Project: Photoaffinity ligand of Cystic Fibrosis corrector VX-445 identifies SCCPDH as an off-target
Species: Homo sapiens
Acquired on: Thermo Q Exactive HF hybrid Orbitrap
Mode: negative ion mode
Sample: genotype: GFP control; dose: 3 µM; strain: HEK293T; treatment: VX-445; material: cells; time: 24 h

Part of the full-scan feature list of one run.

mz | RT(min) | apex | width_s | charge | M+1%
341.004 | 2.56 | 7.5e4 | 43 | - | -
283.001 | 2.56 | 3.7e4 | 7 | - | -
449.024 | 2.56 | 2.6e4 | 3 | - | -
194.988 | 2.56 | 4.8e4 | 4 | - | -
386.990 | 2.56 | 3.8e4 | 6 | - | -
515.015 | 2.56 | 3.7e4 | 2 | - | -
160.841 | 2.56 | 2.6e4 | 1 | - | -
565.012 | 2.56 | 2.5e4 | 2 | - | -
336.993 | 2.57 | 4.4e4 | 6 | - | -
333.018 | 2.57 | 4.0e4 | 2 | - | -
367.003 | 2.57 | 3.4e4 | 5 | - | -
217.011 | 2.57 | 3.2e4 | 3 | - | -
339.008 | 2.57 | 5.9e4 | 5 | - | -
368.999 | 2.57 | 5.3e4 | 25 | - | -
485.338 | 2.57 | 5.1e4 | 3 | - | -
337.029 | 2.57 | 3.5e4 | 24 | - | -
326.989 | 2.57 | 2.6e4 | 9 | - | -
192.989 | 2.58 | 5.3e4 | 4 | - | -
305.023 | 2.58 | 5.0e4 | 4 | - | -
389.005 | 2.58 | 3.4e4 | 6 | - | -
230.988 | 2.58 | 3.2e4 | 5 | - | -
307.002 | 2.58 | 3.1e4 | 3 | - | -
134.030 | 2.58 | 6.2e4 | 10 | - | -
285.000 | 2.58 | 3.9e4 | 3 | - | -
349.013 | 2.58 | 3.4e4 | 3 | - | -
224.995 | 2.58 | 3.0e4 | 2 | - | -
168.066 | 2.58 | 1.5e5 | 11 | - | -
419.033 | 2.58 | 3.2e4 | 4 | - | -
413.024 | 2.58 | 3.2e4 | 1 | - | -
289.012 | 2.58 | 2.7e4 | 2 | - | -
451.002 | 2.59 | 4.7e4 | 8 | - | -
218.988 | 2.59 | 4.3e4 | 23 | - | -
423.007 | 2.59 | 4.3e4 | 24 | - | -
481.013 | 2.59 | 3.8e4 | 19 | - | -
218.460 | 2.59 | 2.5e4 | 6 | - | -
505.011 | 2.59 | 4.0e4 | 2 | - | -
274.996 | 2.59 | 3.6e4 | 5 | - | -
175.060 | 2.59 | 2.6e4 | 6 | - | -
527.015 | 2.59 | 2.3e4 | 14 | - | -
150.055 | 2.60 | 4.6e4 | 4 | - | -
142.992 | 2.60 | 3.1e4 | 3 | - | -
500.999 | 2.60 | 2.3e4 | 10 | - | -
187.048 | 2.60 | 1.7e5 | 2 | - | -
887.567 | 2.60 | 8.9e4 | 9 | - | -
403.021 | 2.60 | 3.6e4 | 3 | - | -
272.997 | 2.60 | 2.3e4 | 6 | - | -
533.005 | 2.61 | 3.1e4 | 2 | - | -
332.998 | 2.61 | 2.8e4 | 5 | - | -
545.006 | 2.61 | 2.6e4 | 3 | - | -
285.016 | 2.61 | 2.6e4 | 4 | - | -
244.968 | 2.61 | 5.1e4 | 9 | - | -
286.996 | 2.61 | 3.9e4 | 5 | - | -
399.009 | 2.61 | 3.5e4 | 12 | - | -
116.023 | 2.61 | 3.2e4 | 2 | - | -
300.991 | 2.61 | 3.1e4 | 13 | - | -
244.971 | 2.61 | 2.7e4 | 9 | - | -
597.018 | 2.61 | 2.7e4 | 2 | - | -
189.048 | 2.61 | 2.4e4 | 5 | - | -
517.030 | 2.61 | 2.3e4 | 5 | - | -
247.000 | 2.61 | 3.9e4 | 11 | - | -
196.072 | 2.61 | 3.8e4 | 9 | - | -
269.005 | 2.61 | 3.4e4 | 5 | - | -
307.002 | 2.61 | 3.3e4 | 16 | - | -
585.019 | 2.61 | 2.8e4 | 3 | - | -
262.995 | 2.61 | 2.6e4 | 5 | - | -
525.019 | 2.61 | 2.5e4 | 3 | - | -
144.959 | 2.62 | 4.1e4 | 7 | - | -
383.015 | 2.62 | 3.8e4 | 29 | - | -
321.018 | 2.62 | 3.7e4 | 11 | - | -
288.991 | 2.62 | 2.6e4 | 9 | - | -
117.018 | 2.62 | 6.3e4 | 7 | - | -
387.026 | 2.62 | 4.2e4 | 12 | - | -
519.027 | 2.62 | 3.7e4 | 7 | - | -
317.007 | 2.62 | 3.4e4 | 26 | - | -
252.990 | 2.62 | 3.1e4 | 4 | - | -
511.040 | 2.62 | 2.7e4 | 10 | - | -
509.024 | 2.62 | 2.3e4 | 3 | - | -
629.025 | 2.62 | 2.3e4 | 5 | - | -
535.022 | 2.62 | 2.2e4 | 16 | - | -
187.048 | 2.63 | 1.3e5 | 6 | - | -
471.009 | 2.63 | 3.7e4 | 3 | - | -
545.025 | 2.63 | 3.3e4 | 7 | - | -
194.993 | 2.63 | 3.2e4 | 3 | - | -
384.994 | 2.63 | 2.9e4 | 4 | - | -
623.036 | 2.63 | 2.4e4 | 2 | - | -
244.985 | 2.63 | 2.3e4 | 14 | - | -
99.926 | 2.63 | 6.3e4 | 30 | - | -
214.993 | 2.63 | 2.7e4 | 13 | - | -
174.998 | 2.63 | 2.2e4 | 17 | - | -
222.764 | 2.64 | 8.2e4 | 10 | - | -
463.022 | 2.64 | 3.3e4 | 6 | - | -
497.024 | 2.64 | 3.0e4 | 22 | - | -
78.919 | 2.64 | 8.2e4 | 11 | - | -
477.018 | 2.64 | 2.8e4 | 4 | - | -
304.986 | 2.65 | 2.8e4 | 8 | - | -
565.012 | 2.65 | 2.7e4 | 17 | - | -
453.018 | 2.65 | 2.6e4 | 20 | - | -
861.552 | 2.65 | 1.1e5 | 11 | - | -
371.014 | 2.65 | 3.8e4 | 2 | - | -
473.004 | 2.65 | 3.5e4 | 9 | - | -
259.063 | 2.65 | 3.1e4 | 5 | - | -
374.989 | 2.65 | 2.3e4 | 4 | - | -
569.024 | 2.65 | 2.6e4 | 20 | - | -
577.032 | 2.65 | 2.4e4 | 7 | - | -
356.999 | 2.66 | 4.2e4 | 28 | - | -
483.008 | 2.66 | 4.2e4 | 6 | - | -
385.010 | 2.66 | 3.2e4 | 16 | - | -
505.011 | 2.66 | 3.0e4 | 3 | - | -
138.019 | 2.66 | 2.8e4 | 7 | - | -
238.995 | 2.66 | 2.7e4 | 20 | - | -
129.018 | 2.66 | 1.8e5 | 5 | - | -
212.998 | 2.66 | 3.3e4 | 3 | - | -
440.998 | 2.66 | 2.7e4 | 10 | - | -
133.031 | 2.66 | 2.5e4 | 4 | - | -
503.015 | 2.66 | 2.3e4 | 17 | - | -
287.012 | 2.67 | 2.6e4 | 9 | - | -
463.002 | 2.67 | 2.2e4 | 20 | - | -
111.008 | 2.67 | 5.6e4 | 3 | - | -
888.571 | 2.67 | 4.5e4 | 4 | - | -
467.014 | 2.67 | 2.7e4 | 12 | - | -
406.996 | 2.67 | 2.4e4 | 5 | - | -
106.040 | 2.68 | 1.9e5 | 2 | - | -
80.917 | 2.68 | 1.2e5 | 11 | - | -
189.040 | 2.68 | 3.7e4 | 6 | - | -
353.004 | 2.68 | 3.1e4 | 7 | - | -
226.761 | 2.68 | 2.9e4 | 5 | - | -
207.004 | 2.68 | 2.5e4 | 7 | - | -
595.023 | 2.68 | 2.3e4 | 6 | - | -
85.029 | 2.68 | 7.2e4 | 5 | - | -
220.766 | 2.68 | 5.0e4 | 7 | - | -
828.564 | 2.68 | 3.2e4 | 6 | - | -
240.990 | 2.68 | 2.7e4 | 7 | - | -
267.006 | 2.68 | 2.6e4 | 7 | - | -
236.999 | 2.68 | 2.4e4 | 13 | - | -
543.009 | 2.68 | 2.3e4 | 24 | - | -
228.990 | 2.68 | 2.3e4 | 15 | - | -
533.006 | 2.69 | 2.9e4 | 3 | - | -
445.012 | 2.69 | 2.8e4 | 8 | - | -
245.002 | 2.69 | 2.4e4 | 4 | - | -
176.817 | 2.69 | 6.3e4 | 13 | - | -
431.016 | 2.69 | 3.4e4 | 14 | - | -
386.990 | 2.69 | 2.6e4 | 7 | - | -
561.037 | 2.69 | 2.5e4 | 17 | - | -
466.997 | 2.69 | 2.3e4 | 10 | - | -
430.996 | 2.69 | 2.3e4 | 17 | - | -
403.001 | 2.70 | 2.4e4 | 7 | - | -
527.034 | 2.70 | 2.4e4 | 12 | - | -
579.028 | 2.70 | 2.3e4 | 21 | - | -
631.023 | 2.70 | 2.2e4 | 2 | - | -
178.815 | 2.70 | 7.9e4 | 14 | - | -
268.985 | 2.70 | 2.8e4 | 17 | - | -
331.002 | 2.70 | 2.7e4 | 9 | - | -
439.002 | 2.70 | 2.6e4 | 6 | - | -
499.004 | 2.70 | 2.6e4 | 7 | - | -
862.555 | 2.71 | 6.5e4 | 11 | - | -
435.007 | 2.71 | 2.8e4 | 6 | - | -
509.024 | 2.71 | 2.6e4 | 4 | - | -
206.988 | 2.71 | 2.6e4 | 23 | - | -
511.021 | 2.71 | 2.3e4 | 10 | - | -
363.008 | 2.71 | 2.3e4 | 14 | - | -
889.581 | 2.71 | 2.9e4 | 8 | 1 | 76
461.006 | 2.71 | 2.6e4 | 2 | - | -
495.009 | 2.72 | 2.2e4 | 17 | - | -
224.762 | 2.72 | 6.2e4 | 9 | - | -
513.019 | 2.72 | 3.3e4 | 4 | - | -
331.022 | 2.72 | 3.0e4 | 4 | - | -
204.989 | 2.72 | 2.6e4 | 15 | - | -
537.017 | 2.72 | 2.5e4 | 16 | - | -
485.024 | 2.72 | 2.3e4 | 12 | - | -
250.739 | 2.72 | 2.7e4 | 10 | - | -
380.999 | 2.72 | 2.4e4 | 15 | - | -
324.993 | 2.72 | 2.3e4 | 12 | - | -
217.011 | 2.72 | 2.3e4 | 3 | - | -
148.990 | 2.72 | 2.2e4 | 10 | - | -
161.045 | 2.73 | 2.0e5 | 3 | - | -
208.786 | 2.73 | 3.2e4 | 12 | - | -
348.993 | 2.73 | 2.4e4 | 16 | - | -
206.789 | 2.74 | 4.5e4 | 8 | - | -
833.520 | 2.74 | 3.6e4 | 5 | - | -
204.791 | 2.74 | 4.5e4 | 7 | - | -
413.005 | 2.74 | 2.5e4 | 15 | - | -
835.536 | 2.75 | 9.7e4 | 10 | - | -
136.862 | 2.75 | 2.3e4 | 4 | - | -
180.812 | 2.75 | 3.1e4 | 11 | - | -
216.992 | 2.75 | 2.3e4 | 16 | - | -
531.027 | 2.76 | 2.4e4 | 8 | - | -
864.571 | 2.76 | 5.3e4 | 10 | - | -
551.033 | 2.77 | 2.5e4 | 16 | - | -
395.014 | 2.77 | 2.5e4 | 17 | - | -
429.037 | 2.77 | 2.3e4 | 11 | - | -
445.012 | 2.78 | 2.3e4 | 17 | - | -
242.064 | 2.78 | 3.9e4 | 5 | - | -
140.985 | 2.78 | 3.3e4 | 12 | - | -
267.010 | 2.78 | 3.1e4 | 8 | - | -
88.040 | 2.79 | 1.9e5 | 5 | - | -
200.998 | 2.79 | 4.3e4 | 12 | - | -
447.027 | 2.79 | 3.1e4 | 12 | - | -
335.013 | 2.79 | 3.0e4 | 16 | - | -
266.990 | 2.79 | 2.3e4 | 14 | - | -
120.990 | 2.79 | 2.3e4 | 4 | - | -
836.539 | 2.79 | 4.5e4 | 8 | - | -
305.003 | 2.79 | 2.5e4 | 33 | - | -
136.862 | 2.80 | 2.9e4 | 2 | - | -
413.025 | 2.80 | 2.6e4 | 7 | - | -
369.035 | 2.80 | 2.5e4 | 6 | - | -
863.568 | 2.80 | 1.0e5 | 13 | - | -
212.998 | 2.80 | 2.3e4 | 6 | - | -
299.016 | 2.81 | 2.6e4 | 14 | - | -
208.984 | 2.81 | 2.4e4 | 8 | - | -
597.019 | 2.81 | 2.2e4 | 15 | - | -
295.001 | 2.81 | 2.4e4 | 1 | - | -
106.040 | 2.82 | 2.0e5 | 2 | - | -
188.061 | 2.82 | 1.7e5 | 10 | - | -
381.019 | 2.82 | 2.8e4 | 18 | - | -
83.025 | 2.82 | 2.2e4 | 5 | - | -
417.000 | 2.82 | 2.4e4 | 10 | - | -
185.962 | 2.82 | 2.4e4 | 12 | - | -
134.046 | 2.83 | 2.0e5 | 2 | - | -
136.862 | 2.83 | 4.5e4 | 2 | - | -
186.922 | 2.83 | 2.5e4 | 12 | - | -
349.013 | 2.85 | 3.7e4 | 7 | - | -
187.048 | 2.85 | 2.5e4 | 2 | - | -
865.574 | 2.85 | 2.3e4 | 7 | - | -
136.862 | 2.86 | 4.2e4 | 2 | - | -
334.997 | 2.86 | 2.7e4 | 10 | - | -
94.995 | 2.88 | 5.0e4 | 24 | - | -
189.857 | 2.89 | 3.8e4 | 18 | - | -
132.867 | 2.89 | 1.7e5 | 8 | - | -
223.000 | 2.89 | 3.5e4 | 17 | - | -
106.040 | 2.89 | 1.1e5 | 1 | - | -
162.838 | 2.90 | 2.0e5 | 9 | - | -
136.862 | 2.90 | 4.7e4 | 5 | - | -
141.867 | 2.90 | 2.2e4 | 21 | - | -
160.841 | 2.90 | 2.1e5 | 8 | - | -
164.835 | 2.90 | 6.9e4 | 18 | - | -
178.920 | 2.90 | 5.6e4 | 31 | - | -
313.052 | 2.91 | 3.3e4 | 26 | - | -
187.860 | 2.93 | 5.9e4 | 20 | - | -
162.838 | 2.93 | 1.8e5 | 13 | - | -
132.867 | 2.93 | 1.5e5 | 6 | - | -
106.040 | 2.94 | 9.1e4 | 2 | - | -
111.056 | 2.96 | 3.0e4 | 6 | - | -
332.985 | 2.97 | 2.2e4 | 6 | - | -
301.047 | 2.97 | 7.2e4 | 6 | - | -
162.022 | 2.97 | 6.7e4 | 6 | - | -
155.045 | 2.98 | 1.5e5 | 6 | 1 | 9
143.045 | 2.98 | 2.5e4 | 5 | - | -
135.050 | 2.98 | 2.5e4 | 13 | - | -
106.041 | 3.00 | 5.1e4 | 1 | - | -
265.083 | 3.01 | 1.3e5 | 5 | 1 | 12
160.061 | 3.03 | 1.6e5 | 2 | - | -
146.965 | 3.03 | 2.5e4 | 8 | - | -
186.045 | 3.05 | 1.7e5 | 7 | - | -
135.030 | 3.05 | 6.7e4 | 12 | - | -
106.040 | 3.05 | 6.2e4 | 1 | - | -
132.867 | 3.06 | 1.6e5 | 4 | - | -
174.001 | 3.06 | 4.2e4 | 30 | - | -
192.033 | 3.10 | 3.0e4 | 8 | - | -
132.867 | 3.11 | 1.7e5 | 14 | - | -
106.040 | 3.11 | 1.1e5 | 1 | - | -
106.041 | 3.15 | 6.7e4 | 1 | - | -
146.982 | 3.16 | 4.0e4 | 19 | - | -
306.058 | 3.17 | 1.0e5 | 14 | - | -
280.042 | 3.17 | 2.9e4 | 11 | - | -
289.068 | 3.19 | 7.4e4 | 13 | - | -
347.073 | 3.19 | 2.9e4 | 9 | - | -
357.055 | 3.21 | 6.4e4 | 13 | - | -
281.036 | 3.21 | 8.0e4 | 13 | - | -
106.040 | 3.21 | 6.5e4 | 1 | - | -
162.041 | 3.21 | 5.1e4 | 12 | - | -
357.124 | 3.22 | 6.5e4 | 14 | - | -
370.100 | 3.22 | 2.4e4 | 9 | - | -
106.040 | 3.23 | 9.0e4 | 1 | - | -
266.089 | 3.25 | 4.4e4 | 14 | - | -
380.082 | 3.25 | 3.7e4 | 15 | - | -
106.041 | 3.27 | 7.0e4 | 1 | - | -
175.024 | 3.28 | 2.2e4 | 5 | - | -
331.078 | 3.29 | 7.8e4 | 5 | 1 | 19
303.069 | 3.29 | 2.8e4 | 16 | - | -
329.085 | 3.30 | 6.9e4 | 17 | - | -
199.022 | 3.32 | 1.2e5 | 14 | - | -
355.109 | 3.32 | 2.4e4 | 8 | - | -
230.959 | 3.32 | 2.4e4 | 12 | - | -
201.088 | 3.33 | 3.1e4 | 6 | - | -
354.106 | 3.34 | 1.7e5 | 8 | - | -
106.040 | 3.34 | 9.1e4 | 2 | - | -
171.946 | 3.34 | 3.5e4 | 61 | - | -
154.995 | 3.34 | 3.6e4 | 11 | - | -
144.967 | 3.34 | 2.3e4 | 10 | - | -
304.063 | 3.35 | 8.2e4 | 16 | - | -
197.006 | 3.35 | 6.6e4 | 9 | - | -
200.986 | 3.38 | 3.5e4 | 4 | - | -
106.041 | 3.40 | 1.6e5 | 1 | - | -
151.025 | 3.40 | 1.4e5 | 12 | 1 | 7
261.088 | 3.41 | 2.3e5 | 8 | 1 | 10
189.858 | 3.49 | 2.3e4 | 21 | - | -
75.009 | 3.50 | 4.9e4 | 38 | - | -
106.041 | 3.53 | 2.0e5 | 1 | - | -
157.036 | 3.56 | 2.0e5 | 12 | - | -
106.040 | 3.56 | 1.0e5 | 2 | - | -
173.045 | 3.68 | 7.2e4 | 7 | - | -
106.041 | 3.69 | 9.7e4 | 1 | - | -
146.965 | 3.70 | 3.7e4 | 21 | - | -
307.112 | 3.76 | 4.1e4 | 10 | 1 | 20
106.041 | 3.82 | 6.5e4 | 2 | - | -
116.034 | 3.82 | 2.3e4 | 7 | - | -
245.114 | 3.84 | 4.1e4 | 6 | - | -
224.999 | 3.84 | 3.8e4 | 19 | - | -
282.156 | 3.84 | 3.2e4 | 7 | - | -
238.129 | 3.84 | 2.7e4 | 7 | - | -
106.041 | 3.85 | 7.5e4 | 1 | - | -
180.972 | 3.87 | 3.2e4 | 11 | - | -
194.103 | 3.88 | 1.8e5 | 11 | - | -
157.011 | 3.88 | 1.6e5 | 20 | - | -
189.931 | 3.89 | 2.3e4 | 18 | - | -
106.040 | 3.89 | 6.2e4 | 1 | - | -
248.960 | 3.90 | 2.3e4 | 8 | - | -
174.001 | 3.90 | 1.1e5 | 15 | - | -
94.981 | 3.91 | 6.5e4 | 8 | - | -
192.928 | 3.91 | 3.4e4 | 27 | - | -
235.926 | 3.91 | 4.4e4 | 80 | - | -
223.020 | 3.91 | 3.8e4 | 17 | - | -
128.996 | 3.92 | 3.7e4 | 21 | - | -
208.072 | 3.92 | 6.5e4 | 17 | - | -
174.955 | 3.93 | 2.3e4 | 16 | - | -
190.928 | 3.93 | 1.2e5 | 25 | - | -
140.985 | 3.93 | 2.5e4 | 21 | - | -
136.861 | 3.93 | 2.3e4 | 16 | - | -
188.998 | 3.94 | 3.9e4 | 30 | - | -
271.001 | 3.94 | 2.4e4 | 19 | - | -
259.001 | 3.95 | 7.1e4 | 20 | - | -
212.998 | 3.95 | 3.1e4 | 13 | - | -
132.990 | 3.95 | 2.3e4 | 20 | - | -
134.864 | 3.95 | 1.7e5 | 18 | - | -
146.938 | 3.95 | 7.5e4 | 24 | - | -
215.023 | 3.95 | 5.1e4 | 11 | - | -
152.996 | 3.95 | 4.9e4 | 20 | - | -
455.014 | 3.95 | 3.9e4 | 19 | - | -
159.007 | 3.95 | 3.1e4 | 16 | - | -
269.005 | 3.95 | 2.9e4 | 18 | - | -
190.993 | 3.95 | 2.5e4 | 21 | - | -
417.017 | 3.95 | 2.5e4 | 23 | - | -
369.035 | 3.95 | 2.4e4 | 18 | - | -
170.987 | 3.95 | 6.0e4 | 36 | - | -
276.991 | 3.95 | 3.7e4 | 22 | - | -
333.018 | 3.95 | 3.7e4 | 22 | - | -
358.995 | 3.95 | 3.6e4 | 28 | - | -
146.923 | 3.95 | 3.1e4 | 37 | - | -
187.047 | 3.95 | 2.9e4 | 16 | - | -
289.012 | 3.95 | 2.6e4 | 32 | - | -
230.989 | 3.95 | 2.2e4 | 11 | - | -
120.990 | 3.96 | 2.2e4 | 21 | - | -
323.013 | 3.97 | 6.8e4 | 22 | - | -
301.012 | 3.97 | 3.4e4 | 19 | - | -
218.988 | 3.97 | 3.2e4 | 81 | - | -
144.029 | 3.98 | 2.9e4 | 6 | - | -
355.020 | 3.98 | 6.1e4 | 20 | - | -
209.004 | 3.98 | 5.5e4 | 18 | - | -
187.941 | 3.98 | 5.0e4 | 14 | - | -
145.050 | 3.98 | 4.0e4 | 14 | - | -
337.029 | 3.98 | 3.8e4 | 16 | - | -
115.020 | 3.98 | 3.1e4 | 16 | - | -
167.055 | 3.99 | 1.1e5 | 9 | - | -
219.068 | 3.99 | 6.1e4 | 9 | - | -
127.000 | 3.99 | 4.3e4 | 16 | - | -
133.050 | 3.99 | 2.7e4 | 13 | - | -
174.998 | 3.99 | 2.5e4 | 18 | - | -
267.006 | 3.99 | 2.4e4 | 19 | - | -
202.993 | 3.99 | 2.9e4 | 21 | - | -
415.021 | 3.99 | 2.9e4 | 23 | - | -
213.148 | 3.99 | 2.1e5 | 14 | - | -
73.029 | 3.99 | 5.2e4 | 6 | - | -
262.995 | 3.99 | 2.4e4 | 22 | - | -
241.010 | 4.00 | 7.3e4 | 18 | - | -
273.017 | 4.00 | 6.3e4 | 19 | - | -
233.004 | 4.00 | 2.8e4 | 22 | - | -
365.024 | 4.00 | 2.7e4 | 19 | - | -
285.017 | 4.00 | 2.3e4 | 14 | - | -
134.046 | 4.00 | 1.7e5 | 19 | - | -
291.007 | 4.00 | 7.4e4 | 22 | - | -
144.102 | 4.00 | 7.0e4 | 7 | - | -
176.997 | 4.00 | 5.3e4 | 19 | - | -
144.041 | 4.00 | 5.3e4 | 18 | - | -
107.025 | 4.00 | 4.5e4 | 19 | - | -
305.023 | 4.00 | 4.2e4 | 18 | - | -
116.995 | 4.00 | 3.5e4 | 20 | - | -
191.013 | 4.00 | 2.8e4 | 16 | - | -
171.007 | 4.00 | 2.4e4 | 21 | - | -
92.996 | 4.01 | 1.4e5 | 20 | - | -
134.865 | 4.01 | 1.0e5 | 17 | - | -
136.862 | 4.01 | 8.9e4 | 16 | - | -
226.995 | 4.01 | 5.1e4 | 26 | - | -
262.130 | 4.01 | 5.1e4 | 7 | - | -
330.117 | 4.01 | 2.9e4 | 9 | - | -
236.999 | 4.01 | 2.7e4 | 18 | - | -
440.998 | 4.01 | 2.3e4 | 28 | - | -
501.036 | 4.01 | 2.3e4 | 19 | - | -
479.033 | 4.01 | 2.3e4 | 21 | - | -
109.040 | 4.01 | 2.2e4 | 54 | - | -
231.931 | 4.01 | 1.9e5 | 18 | - | -
